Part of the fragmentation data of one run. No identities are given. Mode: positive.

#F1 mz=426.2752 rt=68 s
- >25%: 263.1273; 274.2725; 397.1996
- <25%: 119.0864; 133.0634; 135.0818; 149.0229; 157.1009; 171.1153; 199.1098; 207.1016; 209.0825; 321.2383; 414.2372

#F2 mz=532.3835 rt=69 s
- >25%: 184.0728; 494.3217; 518.3248
- <25%: 397.2004; 415.2104; 460.2704; 467.3704; 468.3060; 473.2632; 476.3055; 484.3087; 500.3116; 515.3593; 532.3845

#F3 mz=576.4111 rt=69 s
- >25%: 184.0725; 494.3227; 518.3205; 532.3863; 576.4092
- <25%: 397.1971; 415.2118; 460.2682; 468.3062; 473.2552; 476.3086; 515.3524; 532.2737; 559.3765

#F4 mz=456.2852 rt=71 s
- >25%: 59.0635; 423.3328; 435.1531; 456.2841
- <25%: 59.0777; 133.0631; 135.0769; 149.0223; 156.1397; 177.1106; 273.2430; 440.3631

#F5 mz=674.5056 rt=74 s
- >25%: 399.2520; 419.1820; 427.3041; 444.3296; 674.5026
- <25%: 133.0855; 177.1108; 291.1595; 299.1605; 315.1804; 399.2105; 444.2678; 503.3098; 614.1819

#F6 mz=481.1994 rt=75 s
- >25%: 199.0764; 299.1606; 399.2031; 399.2515; 399.3280; 481.1935
- <25%: 59.0620; 120.0889; 133.0615; 135.0798; 136.0822; 263.1278; 264.1349; 399.2869

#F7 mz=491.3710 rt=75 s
- >25%: 399.2295; 399.3253; 481.1969
- <25%: 59.0680; 119.0885; 135.0798; 184.0695; 199.0765; 243.0972; 277.2172; 299.1637; 399.1974; 399.2527; 481.2191

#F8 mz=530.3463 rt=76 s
- >25%: 385.2718; 481.1954; 516.3098; 526.2921
- <25%: 88.1132; 299.2589; 317.2650; 399.2491; 399.3328; 457.2321; 491.3214; 508.2797; 526.3429; 530.3420

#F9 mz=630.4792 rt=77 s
- >25%: 507.2451; 542.3182; 566.3179; 586.4489; 630.4720
- <25%: 133.0843; 177.1115; 415.2527; 459.2792; 483.2469; 569.4185

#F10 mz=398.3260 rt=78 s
- >25%: 149.0228; 371.1976; 398.3217
- <25%: 119.0852; 120.0884; 133.0613; 135.0797; 136.0822; 159.0216; 167.0348; 208.1044; 215.0839; 219.0807; 249.1039

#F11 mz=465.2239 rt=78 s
- >25%: 149.0231; 159.0176; 371.2004; 398.2056; 398.3275; 465.2207
- <25%: 135.0794; 136.0865; 167.0347; 208.1079; 215.0835; 264.1299; 309.1942; 405.1696

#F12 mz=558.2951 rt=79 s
- >25%: 522.3450; 558.2941
- <25%: 184.0725; 185.0763; 186.0773; 482.3225; 494.3224; 499.2213; 504.3304

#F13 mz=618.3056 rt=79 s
- >25%: 522.3450; 558.2934; 590.3185; 618.3066
- <25%: 482.3235; 494.3214; 499.2216; 531.2473; 590.4217

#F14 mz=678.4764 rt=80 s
- >25%: 522.3438; 558.2919; 590.3219; 618.3073; 678.4772
- <25%: 482.3254; 494.3226; 499.2182; 502.2587; 531.2466; 590.4257; 661.4521

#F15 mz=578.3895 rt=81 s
- >25%: 520.3387; 568.3381
- <25%: 184.0727; 502.3268; 544.3376; 546.3441; 550.3262; 578.3909

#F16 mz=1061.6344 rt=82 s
- >25%: 520.3376; 542.3199; 582.2926
- <25%: 483.2450; 502.3312; 523.2203; 543.3231; 568.3353; 578.3920; 1058.2532

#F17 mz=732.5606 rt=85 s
- >25%: 133.0852; 523.3483; 547.3303
- <25%: 177.1112; 184.0727; 221.1377; 503.3063; 505.3369; 715.5172; 730.1985

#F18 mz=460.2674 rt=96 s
- >25%: 119.0847
- <25%: 135.0788; 415.2083; 460.2643

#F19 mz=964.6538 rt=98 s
- >25%: 518.3199; 644.4905; 688.5173
- <25%: 459.2497; 503.3050; 732.5439; 964.6548

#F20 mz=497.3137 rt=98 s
- >25%: 184.0733
- <25%: 104.1076; 124.9994; 185.0759; 478.3274; 479.3323

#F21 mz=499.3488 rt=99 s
- >25%: 184.0729; 497.3423
- <25%: 124.9990; 185.0752; 479.3322; 499.3469

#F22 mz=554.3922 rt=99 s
- >25%: 496.3402; 534.2953
- <25%: 184.0727; 475.2218; 478.3281; 522.3536; 554.3906

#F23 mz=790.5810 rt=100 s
- >25%: 371.2279; 556.4412; 790.5872
- <25%: 133.0854; 177.1110; 496.3392; 498.3446; 539.4167; 591.3578

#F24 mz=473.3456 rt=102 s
- >25%: 473.3450
- <25%: 239.1485; 407.3358; 424.3631

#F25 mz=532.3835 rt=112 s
- >25%: 184.0726; 522.3546
- <25%: 146.9806; 327.2514; 327.2877; 371.2405; 473.2628; 497.3462; 504.3442

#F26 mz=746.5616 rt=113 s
- >25%: 658.5072; 746.5609
- <25%: 133.0848; 177.1112; 459.2780; 547.3297

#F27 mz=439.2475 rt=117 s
- >25%: 337.2050; 376.3182
- <25%: 135.0798; 319.1952; 379.2176; 379.2504; 439.2446

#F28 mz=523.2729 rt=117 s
- >25%: 184.0731; 510.3553
- <25%: 104.1072; 185.0759; 492.3442; 505.3459

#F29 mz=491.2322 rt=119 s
- >25%: 283.1741; 482.3612; 482.4026
- <25%: 177.1110; 183.0414; 229.0013; 435.1667; 465.3764

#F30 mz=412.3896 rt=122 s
- >25%: 59.0624; 353.1888
- <25%: 123.1150; 147.1147; 159.0198; 308.2999; 319.2913; 336.2977; 336.3165; 353.3164

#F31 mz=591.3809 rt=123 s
- >25%: 531.2714; 576.3298
- <25%: 59.0624; 119.0853; 263.1263; 397.1990; 411.1794; 591.3809

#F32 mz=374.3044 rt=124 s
- >25%: 335.2946; 352.3185; 374.3057
- <25%: 133.1202; 153.1252; 187.1617; 317.2850

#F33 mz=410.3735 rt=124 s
- >25%: 59.0627; 335.2928; 352.3218; 374.3035
- <25%: 133.1015; 135.1146; 149.1320; 251.1976; 289.2928; 307.2966; 334.3039; 374.3396

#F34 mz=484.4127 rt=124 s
- >25%: 239.1479; 421.3513; 438.3770
- <25%: 133.0854; 177.1108; 284.1774; 285.1798; 335.2934; 352.3180; 374.3043; 484.4102

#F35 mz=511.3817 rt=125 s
- >25%: 184.0729; 321.0287; 377.0922; 433.1537; 489.2156; 493.3471
- <25%: 104.1074; 147.0209; 185.0756; 335.1763; 455.1361; 487.3602; 506.2422; 506.3577

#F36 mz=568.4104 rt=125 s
- >25%: 511.3576; 553.2537
- <25%: 184.0729; 433.1502; 489.2164; 493.3459; 510.3529; 511.1992

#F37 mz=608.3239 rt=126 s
- >25%: 371.2253; 511.3556; 553.2541; 570.4567
- <25%: 133.0856; 177.1122; 493.3495; 510.3547; 553.4282; 570.2346; 608.3215

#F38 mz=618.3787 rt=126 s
- >25%: 88.1130; 570.4555; 618.3778
- <25%: 371.2283; 493.3452; 510.3542; 511.3567; 553.2561; 553.4284; 570.2246; 608.3231

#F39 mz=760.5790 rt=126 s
- >25%: 570.4557; 618.3767; 760.5768
- <25%: 133.0851; 371.2267; 511.3574; 547.3305; 553.2563; 608.3251; 618.4867

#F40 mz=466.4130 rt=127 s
- >25%: 443.3327
- <25%: 239.1477; 333.2548; 459.3050; 466.4065

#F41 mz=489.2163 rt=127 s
- >25%: 321.0287; 377.0918; 433.1548; 443.3340; 459.3070; 466.4062; 489.2161
- <25%: 147.0194; 165.0312; 239.1469; 431.3499; 449.3584

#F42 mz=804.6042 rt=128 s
- >25%: 526.4293; 569.2292; 804.6018
- <25%: 133.0851; 177.1105; 327.1998; 509.1829; 509.3993; 510.3543; 511.3586; 569.4177; 591.3555

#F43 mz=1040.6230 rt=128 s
- >25%: 510.3542; 804.6012
- <25%: 569.2279; 1040.6211

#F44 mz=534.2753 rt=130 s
- >25%: 433.1530; 531.2736; 534.2748
- <25%: 119.0849; 283.1746; 377.0907; 397.1984; 411.1791; 465.3768; 482.4019; 489.2135; 491.2199; 508.3755; 531.3848

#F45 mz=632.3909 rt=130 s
- >25%: 589.3244; 617.4703
- <25%: 102.1281; 433.1526; 531.2734; 534.2714; 632.3920

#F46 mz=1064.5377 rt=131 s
- >25%: 576.3303; 716.5499
- <25%: 503.3042; 531.2722; 589.3263; 617.4736

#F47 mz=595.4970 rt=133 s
- >25%: 531.2723; 576.3298
- <25%: 119.0845; 263.1263; 397.2000; 411.1808

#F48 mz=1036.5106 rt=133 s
- >25%: 531.2729; 548.2986; 576.3303
- <25%: 397.2005; 595.4307; 1036.5090

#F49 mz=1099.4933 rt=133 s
- >25%: 531.2723; 548.2983; 569.2275
- <25%: 397.1988; 576.3299; 1036.5074; 1099.4973

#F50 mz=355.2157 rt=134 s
- >25%: 313.2041; 331.2153

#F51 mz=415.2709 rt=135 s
- >25%: 355.2814; 399.3078
- <25%: 313.2050; 331.2152; 373.2624; 413.2637

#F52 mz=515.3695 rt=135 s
- >25%: 355.2813; 399.3069
- <25%: 265.1763; 313.2042; 331.2147; 355.2492; 373.2625; 413.2648; 415.2774; 415.3106; 515.3710

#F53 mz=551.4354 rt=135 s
- >25%: 313.2044; 331.2132; 355.2812; 399.3081; 536.3742
- <25%: 119.0840; 120.0878; 184.0723; 373.2633; 413.2665; 415.2811; 515.3736; 534.2848; 551.4406

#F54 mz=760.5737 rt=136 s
- >25%: 672.5238; 760.5781
- <25%: 459.2792; 628.4976

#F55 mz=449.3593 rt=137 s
- >25%: 59.0617; 449.3565
- <25%: 151.0946; 333.2319; 333.2748

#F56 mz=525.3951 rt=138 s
- >25%: 184.0727; 510.3542
- <25%: 185.0758; 492.3428

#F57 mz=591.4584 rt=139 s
- >25%: 371.2267; 584.4709; 591.4526
- <25%: 546.3512; 567.4472

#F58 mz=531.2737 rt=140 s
- >25%: 119.0851; 184.0728; 524.3706; 531.2729
- <25%: 133.0644; 506.3601

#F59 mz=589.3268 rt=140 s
- >25%: 524.3684; 531.2725; 589.3254
- <25%: 59.0625; 397.2013; 411.1800; 506.3601; 531.3781

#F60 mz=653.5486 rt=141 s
- >25%: 617.4719; 633.4509
- <25%: 59.0625; 589.3253; 589.4269; 653.5395

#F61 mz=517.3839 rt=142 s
- >25%: 235.1467; 331.1447; 341.3041; 482.4032; 517.3842
- <25%: 220.1238; 223.1458; 237.1450; 283.1739; 391.2841; 436.3409; 465.2157; 482.3208; 482.3567

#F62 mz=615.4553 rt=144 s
- >25%: 531.2742; 540.4451; 576.3311; 615.4571
- <25%: 263.1292; 307.1173; 327.2020; 397.1993; 411.1783; 523.4196; 576.4659; 580.4953; 598.5092

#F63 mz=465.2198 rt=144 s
- >25%: 235.1477; 300.2854; 331.1461
- <25%: 119.0823; 189.1254

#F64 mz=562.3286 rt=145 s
- >25%: 531.2726; 548.3571; 562.3257
- <25%: 263.1277; 397.1990; 411.1798; 488.2812; 489.2842; 503.2502; 548.3017

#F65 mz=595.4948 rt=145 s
- >25%: 531.2704; 562.3233
- <25%: 489.2836; 503.2507; 548.3578; 577.4776

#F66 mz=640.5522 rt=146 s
- >25%: 415.2513; 628.4955
- <25%: 177.1121; 435.3452; 546.3474; 559.4672; 562.3254; 577.4796; 595.4905; 611.4668; 612.5115; 640.5471

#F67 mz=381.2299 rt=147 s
- >25%: 327.0760; 327.2249; 339.2228
- <25%: 233.0304; 321.2021; 321.2175; 347.7518; 357.2332; 357.2421; 381.2289

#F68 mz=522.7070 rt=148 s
- >25%: 283.1748; 496.4200; 501.3737
- <25%: 479.3950

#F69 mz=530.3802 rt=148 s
- >25%: 496.4174; 501.3741; 530.3754
- <25%: 184.0742; 283.1746; 471.3023; 479.3911; 522.3536

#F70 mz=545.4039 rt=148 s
- >25%: 471.3036; 496.4202; 501.3758; 530.3755; 545.4011
- <25%: 283.1740; 479.3909; 496.3428; 522.3514

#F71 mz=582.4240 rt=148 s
- >25%: 487.2787; 524.3704; 546.3524
- <25%: 184.0723; 341.3042; 582.4217

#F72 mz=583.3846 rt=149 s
- >25%: 219.1738; 487.2782; 524.3700; 546.3515; 583.3837
- <25%: 184.0722; 525.3716

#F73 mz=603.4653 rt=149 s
- >25%: 219.1736; 583.3829
- <25%: 339.2202; 487.2776; 524.3698; 525.3719; 546.3530; 603.4628

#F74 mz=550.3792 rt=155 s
- >25%: 533.2808; 550.3859
- <25%: 119.0852; 120.0887; 133.0647; 184.0728; 399.2083; 532.3766

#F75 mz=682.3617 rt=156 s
- >25%: 682.3613
- <25%: 525.1789; 581.2415; 637.3045; 659.2862

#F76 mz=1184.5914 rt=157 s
- >25%: 531.2742; 695.3574; 1184.5994
- <25%: 548.3000; 637.3032

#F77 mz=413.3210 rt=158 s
- >25%: 149.0230; 195.1222; 391.3402; 408.3682; 413.3227
- <25%: 133.0860; 167.0327; 177.1118; 191.0703; 279.1591; 391.2824

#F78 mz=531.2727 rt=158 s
- >25%: 119.0855; 195.1217; 413.3233; 531.2723
- <25%: 133.0643; 149.0228; 263.1270; 391.2829; 391.3416; 397.2007; 408.3669; 411.1800; 413.2659

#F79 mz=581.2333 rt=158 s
- >25%: 413.3233; 531.2739
- <25%: 119.0855; 133.0646; 195.1225; 263.1278; 307.1168; 391.2834; 391.3417; 397.1990; 408.3677; 411.1802; 413.2675; 525.1809

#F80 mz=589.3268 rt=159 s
- >25%: 59.0627; 413.3236; 531.2731; 581.2413; 589.3267
- <25%: 195.1227; 263.1273; 337.0235; 391.3425; 397.2010; 408.3668; 411.1797; 413.2619; 525.1785

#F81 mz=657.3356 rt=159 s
- >25%: 584.2512; 640.3141
- <25%: 528.1892; 531.2729; 581.2415; 582.2455; 583.2477; 589.3265; 637.3040; 638.3080; 639.3099; 657.3396

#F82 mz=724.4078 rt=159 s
- >25%: 640.3127; 724.4085
- <25%: 88.1131; 528.1893; 581.2394; 582.2432; 583.2497; 584.2510; 637.3033; 638.3076; 639.3088; 657.3396; 659.2850; 660.2888

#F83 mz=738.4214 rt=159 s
- >25%: 724.4077; 738.4228
- <25%: 102.1280; 581.2397; 637.3038; 640.3101

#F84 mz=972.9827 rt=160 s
- >25%: 637.3039; 638.3094; 654.3306
- <25%: 581.2414; 582.2435; 655.3343; 724.4088; 738.4204; 972.9838

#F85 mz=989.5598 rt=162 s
- >25%: 581.2420; 659.2873; 989.5640
- <25%: 353.2653; 393.0860; 525.1799; 637.3047

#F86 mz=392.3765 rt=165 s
- >25%: 149.0228; 150.0261
- <25%: 167.0333; 168.0364; 209.0803; 280.1623; 392.3732

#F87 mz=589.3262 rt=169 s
- >25%: 59.0625; 531.2729; 576.3289; 589.3257
- <25%: 119.0854; 263.1269; 397.2006; 411.1798

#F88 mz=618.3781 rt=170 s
- >25%: 531.2724; 589.3246; 618.3759
- <25%: 88.1127; 576.3286

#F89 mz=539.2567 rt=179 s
- >25%: 184.0727; 436.3418; 510.3897
- <25%: 159.0781; 219.0542; 279.0926; 279.1535; 391.2840; 510.4425; 520.3762; 539.2529

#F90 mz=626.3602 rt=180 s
- >25%: 510.3884; 538.3859; 539.2522; 539.3929; 584.3083; 626.3568
- <25%: 159.0792; 184.0714; 391.2825; 433.3719; 436.3407; 483.1857; 510.3544; 609.4003

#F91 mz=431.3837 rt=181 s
- >25%: 149.0229
- <25%: 167.0341; 279.1584; 391.2824; 431.3846

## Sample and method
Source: Homo sapiens
Material: plasma
Project: Metabolomics Workbench ST000668 - GNPS - Diet manipulation on the lipidome
